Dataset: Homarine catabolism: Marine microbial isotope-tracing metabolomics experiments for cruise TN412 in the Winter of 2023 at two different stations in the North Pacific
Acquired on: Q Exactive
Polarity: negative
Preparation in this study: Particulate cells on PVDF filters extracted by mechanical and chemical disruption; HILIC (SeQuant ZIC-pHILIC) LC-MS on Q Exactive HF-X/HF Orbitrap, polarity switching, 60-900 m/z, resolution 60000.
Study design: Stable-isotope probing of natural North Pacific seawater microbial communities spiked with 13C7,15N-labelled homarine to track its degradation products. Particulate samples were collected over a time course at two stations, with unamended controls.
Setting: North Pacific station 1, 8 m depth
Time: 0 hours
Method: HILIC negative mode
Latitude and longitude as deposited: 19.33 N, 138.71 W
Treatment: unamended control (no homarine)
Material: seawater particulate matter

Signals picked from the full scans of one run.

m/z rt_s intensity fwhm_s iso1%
141.000 991 1.1e5 29 -
120.937 991 3.3e4 13 -
151.039 993 4.7e4 50 -
163.062 993 3.7e4 12 -
171.067 993 3.3e4 10 -
114.934 993 3.3e4 10 -
95.951 993 3.2e4 7 -
118.040 993 4.8e4 15 -
194.906 994 4.8e4 59 -
358.841 994 3.0e4 8 -
283.629 996 3.9e4 12 -
180.958 996 3.3e4 9 -
93.008 997 3.2e4 13 -
115.003 997 3.1e4 9 -
118.926 1000 3.8e4 10 -
228.932 1000 3.8e4 30 -
61.036 1001 7.8e4 21 -
85.028 1001 7.7e4 40 -
86.024 1001 5.0e4 69 -
235.121 1001 3.3e4 9 -
274.909 1001 3.2e4 10 -
146.024 1002 4.2e4 33 -
157.086 1002 3.6e4 54 -
103.998 1003 4.2e4 17 -
114.933 1003 3.5e4 12 -
356.859 1003 3.4e4 8 -
112.998 1004 3.7e4 29 -
95.951 1004 2.4e4 10 -
98.965 1005 7.2e4 4 -
236.924 1005 3.0e4 17 -
264.899 1006 3.5e4 12 -
337.906 1007 5.4e4 37 -
140.982 1007 5.0e4 7 -
160.964 1009 2.9e4 6 -
98.966 1010 9.3e4 7 -
110.939 1010 3.5e4 12 -
107.049 1010 2.4e4 8 -
134.894 1012 7.7e4 41 -
283.629 1012 4.4e4 27 -
212.132 1013 5.5e4 86 -
